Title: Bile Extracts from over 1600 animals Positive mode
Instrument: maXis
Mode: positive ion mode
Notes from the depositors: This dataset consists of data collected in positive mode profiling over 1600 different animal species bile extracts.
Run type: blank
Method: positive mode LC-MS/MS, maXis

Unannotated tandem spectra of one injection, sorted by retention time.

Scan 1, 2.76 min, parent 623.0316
mz,rel. int.
125.9891,5
269.9336,4
287.9488,5
289.9432,7
331.9512,12
333.9493,5
351.9589,8
353.9521,4
373.9625,5
393.9704,23
413.9760,16
415.9698,15
455.9890,19
457.9872,5
475.9943,22
477.9885,37
478.9868,5
540.0066,100
541.0095,11
558.0177,32
623.0322,94

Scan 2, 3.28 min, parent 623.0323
mz,rel. int.
125.9913,6
204.9729,4
287.9484,5
289.9408,8
290.9291,5
291.9408,5
311.9485,4
331.9522,12
351.9572,8
352.9409,4
353.9553,5
393.9690,24
413.9754,15
415.9720,15
455.9872,21
457.9814,7
475.9932,21
477.9900,36
478.9781,4
540.0065,100
541.0084,14
558.0182,32
559.0201,4
623.0333,86

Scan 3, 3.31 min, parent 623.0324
mz,rel. int.
245.9335,4
269.9398,6
287.9476,6
289.9447,9
290.9232,5
291.9355,4
329.9559,4
331.9532,12
333.9474,5
351.9588,7
352.9442,4
353.9552,6
373.9626,5
393.9680,25
395.9631,5
413.9754,13
415.9698,14
455.9885,21
457.9828,8
475.9928,25
477.9886,40
540.0065,100
541.0141,12
558.0184,35
623.0320,87

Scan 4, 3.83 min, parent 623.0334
mz,rel. int.
125.9920,5
269.9385,5
287.9461,4
289.9410,8
291.9382,5
311.9489,4
329.9569,5
331.9531,12
333.9487,4
351.9600,12
353.9569,5
393.9680,26
395.9709,4
413.9744,18
415.9720,15
455.9878,20
457.9749,7
475.9921,27
477.9880,41
478.9842,5
540.0049,100
541.0059,11
558.0179,33
559.0145,4
623.0309,93

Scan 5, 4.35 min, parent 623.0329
mz,rel. int.
269.9393,4
287.9450,5
289.9439,6
329.9553,4
331.9488,10
333.9525,5
351.9616,9
353.9549,7
391.9740,5
393.9693,22
413.9737,13
415.9711,15
455.9871,18
457.9844,6
475.9962,22
477.9896,40
540.0065,100
541.0098,11
558.0177,34
559.0201,4
623.0329,93

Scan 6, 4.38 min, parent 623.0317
mz,rel. int.
287.9466,6
289.9427,6
290.9276,5
331.9543,15
351.9583,7
353.9586,5
393.9706,19
395.9753,4
413.9716,13
415.9682,16
455.9874,19
457.9852,9
475.9945,24
477.9882,40
478.9830,4
540.0055,100
541.0066,11
558.0153,33
623.0325,85

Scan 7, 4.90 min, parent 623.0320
mz,rel. int.
204.9742,6
269.9400,5
287.9483,5
289.9448,8
291.9350,5
311.9485,5
329.9604,5
331.9536,13
351.9590,10
353.9515,5
393.9693,26
395.9598,5
413.9744,14
415.9702,18
455.9885,26
457.9819,5
475.9946,30
476.9927,4
477.9905,37
478.9861,6
540.0051,100
541.0075,16
558.0184,39
623.0320,98

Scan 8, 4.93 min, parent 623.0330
mz,rel. int.
125.9904,5
287.9464,7
289.9421,6
290.9272,5
291.9399,5
311.9512,5
331.9524,13
351.9582,8
353.9543,6
373.9633,5
393.9712,26
395.9690,5
413.9770,15
414.9654,4
415.9729,16
455.9847,20
457.9810,6
475.9932,23
477.9859,45
478.9840,6
540.0056,100
541.0099,12
558.0186,34
623.0317,100

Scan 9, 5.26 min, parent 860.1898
mz,rel. int.
239.0932,6
239.1616,100
241.0580,12
242.0689,4
643.9211,5
644.0059,31
645.0289,5

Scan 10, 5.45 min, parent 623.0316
mz,rel. int.
269.9345,5
274.9305,4
289.9412,8
290.9289,7
291.9383,5
331.9528,12
333.9479,4
351.9586,9
353.9544,7
393.9694,21
413.9720,12
415.9706,11
455.9836,16
457.9803,8
475.9935,22
477.9883,38
478.9821,5
539.8889,4
540.0054,100
541.0117,11
558.0195,31
559.0212,4
623.0327,83

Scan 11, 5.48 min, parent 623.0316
mz,rel. int.
204.9737,4
245.9390,4
269.9320,6
287.9511,5
289.9387,6
290.9348,4
291.9320,4
292.9231,5
331.9535,13
351.9604,9
353.9610,7
393.9702,24
395.9677,5
411.9820,4
413.9739,14
415.9732,13
416.9648,4
455.9839,19
457.9788,5
475.9927,27
477.9868,39
478.9977,5
540.0064,100
541.0037,10
558.0176,34
559.0193,6
623.0305,87

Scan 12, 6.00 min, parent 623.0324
mz,rel. int.
125.9896,4
287.9492,8
289.9416,11
290.9272,4
291.9376,6
311.9453,6
329.9604,4
331.9531,15
351.9584,9
353.9581,5
373.9687,5
393.9678,28
413.9758,18
415.9737,14
455.9859,18
457.9822,7
475.9920,18
477.9895,40
478.9863,6
540.0059,100
540.9979,11
558.0184,33
559.0205,5
623.0337,92

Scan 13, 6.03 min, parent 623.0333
mz,rel. int.
204.9757,5
269.9411,5
287.9486,7
289.9404,6
291.9358,4
292.9245,4
331.9543,16
333.9513,5
349.9608,4
351.9603,10
352.9438,6
353.9521,5
371.9736,4
373.9650,6
391.9801,5
393.9684,17
413.9745,15
415.9722,17
455.9851,20
457.9842,7
475.9938,25
477.9884,43
478.9855,5
540.0059,100
541.0120,13
558.0177,31
559.0072,5
623.0307,96

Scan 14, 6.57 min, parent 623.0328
mz,rel. int.
204.9711,5
245.9389,5
287.9476,6
289.9399,9
290.9282,7
291.9408,6
329.9568,5
331.9500,13
333.9452,8
351.9601,8
352.9485,5
373.9648,6
393.9697,21
395.9624,6
411.9844,5
413.9750,18
415.9691,17
416.9630,5
455.9874,17
457.9798,6
475.9911,20
477.9880,43
478.9836,7
540.0051,100
541.0072,11
558.0233,33
559.0181,6
623.0329,82

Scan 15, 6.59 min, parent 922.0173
mz,rel. int.
241.0682,4
287.1429,5
297.2423,5
301.1388,56
302.0976,5
302.1444,13
345.0079,4
592.2645,4
644.0246,4
677.8550,4
922.0150,100

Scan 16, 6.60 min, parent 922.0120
mz,rel. int.
189.0209,5
226.9364,6
226.9583,5
301.0999,8
301.1445,34
302.1454,10
302.1754,5
365.1203,4
578.6602,4
597.4577,5
643.9716,4
644.0112,5
680.6608,4
790.0023,7
922.0089,100

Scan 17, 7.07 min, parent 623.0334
mz,rel. int.
125.9908,5
245.9358,5
267.9418,6
287.9476,5
289.9391,8
290.9298,6
291.9433,5
309.9530,4
329.9619,6
331.9474,12
333.9507,5
351.9584,16
373.9631,5
393.9692,25
395.9677,5
413.9744,15
415.9659,17
455.9878,30
457.9780,7
475.9927,27
477.9891,40
478.9845,7
539.8614,5
540.0060,97
541.0085,13
558.0168,31
559.0303,6
623.0297,100

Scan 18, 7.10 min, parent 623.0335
mz,rel. int.
204.9771,5
269.9354,7
274.9339,4
287.9313,4
289.9456,11
329.9580,5
331.9532,15
349.9607,5
351.9587,7
352.9477,6
353.9466,5
373.9734,5
393.9713,23
395.9599,7
413.9742,14
414.9616,6
415.9713,16
455.9870,19
457.9890,7
475.9926,23
477.9913,33
478.9927,6
540.0064,100
541.0061,13
558.0142,33
559.0131,5
623.0309,74

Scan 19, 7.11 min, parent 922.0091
mz,rel. int.
146.9846,4
147.9756,4
226.9575,6
301.1340,15
312.0481,7
327.0227,5
338.9187,4
479.3480,4
532.2714,7
644.0006,5
922.0113,100

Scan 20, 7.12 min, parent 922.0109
mz,rel. int.
146.9854,4
174.9476,4
226.9440,7
301.1408,31
305.9283,5
531.2686,6
725.5381,5
922.0049,100

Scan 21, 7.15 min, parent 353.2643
mz,rel. int.
104.0978,6
124.9905,17
166.1233,5
184.0710,100
185.0770,7
189.0107,5
256.2507,5
264.2664,34
353.2692,13

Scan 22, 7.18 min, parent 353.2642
mz,rel. int.
119.0500,8
124.9997,8
129.0781,5
133.0683,6
171.1191,4
181.0361,5
184.0184,6
184.0744,100
185.0666,5
216.9720,4
236.1183,4
257.2669,5
258.2169,4
264.2680,34
265.2497,12
285.1736,4
293.1129,5

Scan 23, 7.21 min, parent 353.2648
mz,rel. int.
125.0018,5
149.1351,5
184.0715,100
185.0729,15
236.1664,5
238.0786,4
264.2663,27
265.2733,13
285.0985,4

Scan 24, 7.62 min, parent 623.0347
mz,rel. int.
245.9370,5
267.9471,6
269.9373,5
287.9507,5
289.9423,10
290.9272,6
311.9474,8
329.9587,5
331.9503,19
333.9515,5
349.9620,6
351.9563,13
373.9640,9
393.9736,20
413.9834,12
415.9671,11
416.9589,8
435.9848,5
455.9913,23
457.9783,6
475.9969,18
477.9930,37
478.9736,9
540.0072,96
541.0153,20
558.0195,26
559.0198,6
623.0322,100

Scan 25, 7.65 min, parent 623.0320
mz,rel. int.
245.9332,5
268.9238,4
269.9342,6
274.9355,4
289.9511,6
290.8983,4
290.9320,7
291.9087,5
329.9621,10
331.9528,9
336.9577,4
351.9608,12
353.9569,10
373.9605,6
393.9109,5
393.9677,21
411.9900,5
413.9760,15
415.9693,19
455.9874,24
457.9891,6
475.9941,21
477.9921,48
540.0055,100
540.9996,14
558.0184,33
559.0200,5
623.0337,95

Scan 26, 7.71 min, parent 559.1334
mz,rel. int.
226.0000,4
226.9202,4
226.9536,8
389.7027,5
559.1281,100

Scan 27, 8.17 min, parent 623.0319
mz,rel. int.
125.9941,8
247.9291,6
287.9450,6
289.9447,10
291.9389,6
331.9547,12
333.9584,6
351.9633,9
353.9598,7
371.9672,6
373.9634,7
391.9719,6
393.9623,33
413.9836,15
414.9700,8
415.9608,7
416.9862,6
455.9859,21
457.9742,6
475.9892,22
477.9316,12
477.9915,51
539.9234,14
540.0024,98
541.0089,15
557.9434,8
558.0114,33
623.0316,100

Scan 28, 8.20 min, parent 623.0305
mz,rel. int.
216.9182,6
226.9483,9
245.9251,7
267.9371,6
287.9450,8
289.9418,10
291.9432,8
292.9227,7
309.9533,6
311.9506,5
331.9528,20
336.9522,5
351.9626,9
353.9563,6
393.9712,25
411.9825,8
413.9749,12
415.9783,12
455.9843,16
457.9838,12
475.9901,31
477.9885,43
478.9684,6
539.8908,10
540.0070,100
541.0131,14
558.0165,40
623.0298,96

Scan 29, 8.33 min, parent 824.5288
mz,rel. int.
124.9900,6
146.9802,16
158.9659,9
184.0301,10
184.0724,100
185.0621,5
186.0760,6
190.9054,5
200.9541,6
216.9232,5
218.9160,5
226.9534,6
305.8950,5
406.3367,7
420.8638,5
427.1922,6
498.8295,5
551.5033,18
573.4879,10
574.4681,7
697.4023,5
697.4472,17
697.5064,5
756.4092,9
756.5046,9
756.5524,30
757.4551,5
757.5543,6

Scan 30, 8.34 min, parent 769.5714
mz,rel. int.
128.9454,5
146.9627,5
146.9823,20
176.0680,4
184.0723,100
200.9438,8
226.9451,21
270.8990,5
300.9037,5
310.9314,5
341.3035,5
362.9557,5
435.3386,6
438.7816,5
440.9608,4
448.8213,4
577.4825,4
599.5028,4
600.4824,4
708.5244,6
709.4561,8
709.4998,7
721.4776,4
723.4800,7
756.5487,10
757.5162,6
757.5682,6
760.5787,5

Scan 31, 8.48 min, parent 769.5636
mz,rel. int.
125.0068,8
146.9818,26
173.0104,6
184.0712,100
200.9556,13
206.9033,9
226.9492,46
227.9647,7
362.9328,6
368.8905,6
377.3238,6
380.9299,6
394.8919,6
427.2329,6
430.9243,9
551.4967,8
573.3755,6
573.4810,11
600.4863,8
627.5593,7
697.4775,7
723.4873,8
724.5131,8
756.4942,15
756.5714,14
757.5247,10
766.5858,6

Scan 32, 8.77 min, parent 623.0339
mz,rel. int.
158.9646,12
216.9225,17
218.9165,9
226.9521,25
248.9744,7
269.8824,6
269.9300,9
287.9517,6
289.9410,9
329.9612,7
331.9507,16
333.9510,8
349.9676,6
351.9552,13
373.9642,8
391.9701,6
393.9698,29
413.9770,16
415.9701,20
455.9918,25
457.9855,8
475.9823,20
477.9865,29
478.9984,7
540.0116,100
541.0096,16
558.0120,29
623.0319,89

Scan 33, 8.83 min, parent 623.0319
mz,rel. int.
158.9649,5
216.9232,10
226.9510,13
274.9347,5
287.9506,5
289.9225,4
309.9535,5
311.9442,5
331.9598,8
349.9568,8
351.9591,11
391.9708,5
393.9679,21
395.9688,6
411.9853,6
413.9730,16
415.9707,13
455.8952,5
455.9902,20
457.9860,8
475.9828,25
477.9607,25
477.9875,23
540.0098,100
541.0129,9
558.0165,34
559.0197,6
623.0290,76

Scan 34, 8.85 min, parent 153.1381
mz,rel. int.
96.0813,10
125.1057,12
135.1128,3
153.1365,100

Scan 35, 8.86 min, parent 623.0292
mz,rel. int.
158.9693,18
200.9458,6
216.9225,16
226.9461,10
287.9527,7
289.9413,20
311.9515,9
329.9585,14
331.9581,11
349.9594,11
351.9596,10
393.9182,7
393.9728,34
395.9524,9
413.9772,18
415.9739,26
455.9854,26
457.9680,7
476.0001,22
476.9977,8
477.9832,45
478.9735,8
539.8857,7
539.9284,13
540.0045,94
541.0008,23
558.0135,44
623.0316,100

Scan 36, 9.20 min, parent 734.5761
mz,rel. int.
184.0722,100
185.0747,8
200.9534,15
216.9183,5
226.9483,14
336.9146,4
362.9169,6
734.5658,8

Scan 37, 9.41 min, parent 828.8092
mz,rel. int.
135.0047,8
158.9684,17
196.8584,6
200.9483,13
216.8499,5
216.9209,69
218.9155,22
225.0449,6
226.9498,100
241.0627,7
278.9238,6
286.0125,6
294.9393,20
299.0249,5
310.9347,6
332.8124,6
336.9178,6
352.8936,47
354.9034,17
355.0576,6
362.9309,8
369.8897,6
420.8877,10
430.9268,11
484.9491,6
490.9512,5
550.7022,6
576.7646,5

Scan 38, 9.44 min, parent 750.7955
mz,rel. int.
158.9651,15
184.8959,5
185.0914,5
188.0348,5
199.0160,7
200.9417,13
206.8630,5
206.8915,13
216.9236,100
218.9203,22
226.9469,56
228.9585,7
284.8884,6
284.9102,8
286.9120,5
342.8761,11
343.1216,5
344.8647,5
352.8894,17
354.8805,5
362.9330,7
410.8565,8
412.8518,10
420.9012,7
463.8763,5
495.1715,5
710.4341,6

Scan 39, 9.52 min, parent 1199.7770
mz,rel. int.
208.8954,1
216.9261,1
226.9354,3
226.9575,3
342.7725,1
394.8761,2
412.9956,1
452.8358,2
470.8139,2
731.4293,1
850.5272,1
860.6964,1
1196.8597,2
1197.7169,3
1197.7659,4
1199.7770,100

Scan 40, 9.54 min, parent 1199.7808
mz,rel. int.
219.1695,2
226.9442,1
792.7089,2
858.6894,1
897.4962,1
1197.2065,1
1197.7505,3
1199.7783,100

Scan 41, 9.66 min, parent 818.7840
mz,rel. int.
108.1196,6
158.9583,13
176.0607,6
200.9330,7
200.9500,7
216.9209,56
218.9168,22
226.9460,100
241.0772,6
244.9662,6
266.8441,5
270.9751,20
271.9673,6
276.8883,6
284.9028,12
294.9320,9
312.0522,6
336.9347,6
342.8689,14
344.8550,12
352.8249,7
352.8939,22
354.8896,7
410.8513,12
412.8512,13
420.8912,10
478.8134,9
528.7825,6

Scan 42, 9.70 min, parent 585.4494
mz,rel. int.
134.9962,8
158.9634,5
176.0779,5
186.9924,5
200.9551,15
206.8942,7
210.0432,5
216.9208,20
226.9521,9
243.9341,7
244.9595,5
248.8851,5
283.2753,5
320.9839,5
333.1642,5
383.1133,5
530.4005,8
585.4432,100

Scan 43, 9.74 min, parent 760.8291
mz,rel. int.
158.9624,10
184.0727,54
185.0729,9
216.9227,35
218.9171,15
226.9534,100
228.9649,4
284.9077,4
294.9330,11
302.0110,5
352.8950,10
362.9348,11
691.5104,4

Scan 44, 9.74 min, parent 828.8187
mz,rel. int.
158.9654,7
216.9241,41
217.9298,5
218.9212,8
226.9514,100
294.9337,8
352.9014,14
354.8850,7
362.9125,14
420.8947,13
422.8804,5

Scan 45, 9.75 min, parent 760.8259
mz,rel. int.
134.9997,9
158.9622,21
176.0664,6
184.0736,51
185.0763,10
216.8759,5
216.9221,47
218.9226,18
226.9514,100
228.9543,4
294.9298,5
352.8946,8
354.8909,10
420.8784,6

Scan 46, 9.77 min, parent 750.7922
mz,rel. int.
135.0113,6
156.1220,6
158.9640,32
185.0760,5
200.9597,17
206.8950,8
208.8916,5
216.9209,100
218.9209,20
226.9523,77
227.9307,10
260.9508,6
270.9691,6
284.9076,8
286.8936,5
311.0143,8
336.0661,5
336.9322,6
342.8761,13
342.9746,5
343.8532,5
344.0337,5
344.8550,6
352.8794,11
362.9234,6
410.8568,8
412.8426,7

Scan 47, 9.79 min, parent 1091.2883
mz,rel. int.
158.9648,17
216.9245,28
226.9240,31
226.9502,95
237.0770,27
238.0803,10
270.9771,11
296.9805,11
352.9014,19
355.0579,12
359.0264,10
362.9191,18
371.0915,11
410.8584,15
412.8558,12
420.8799,19
430.9061,27
433.0482,12
478.8534,25
480.8430,14
488.8549,11
546.8334,12
548.8593,13
614.8230,24
624.8582,10
682.7962,11
714.7648,11
1091.2771,100

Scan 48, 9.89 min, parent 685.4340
mz,rel. int.
685.4344,100

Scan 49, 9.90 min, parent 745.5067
mz,rel. int.
135.0030,10
147.0004,7
158.9529,8
168.0533,5
184.0678,6
200.9181,10
200.9526,27
205.0462,6
208.8958,9
213.1323,6
216.9223,20
218.9240,15
226.9420,15
256.8922,6
270.9819,12
299.1095,6
336.9311,7
352.8596,6
352.8973,9
412.8584,8
551.3134,7
685.3176,11
685.4338,100
686.3180,7
686.4460,42
687.4410,19
726.3870,7

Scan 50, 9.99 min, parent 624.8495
mz,rel. int.
158.9642,51
200.9561,5
216.8858,4
216.9206,67
218.9186,14
226.9500,84
227.9592,4
331.9402,6
351.9639,4
393.9816,5
455.9923,7
477.9952,7
540.0107,16
541.0332,7
557.9984,7
621.8793,7
622.0293,100
623.0302,19
623.3492,4

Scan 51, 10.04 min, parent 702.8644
mz,rel. int.
158.9610,21
216.9219,6
226.9512,100
294.9395,7
362.9189,11
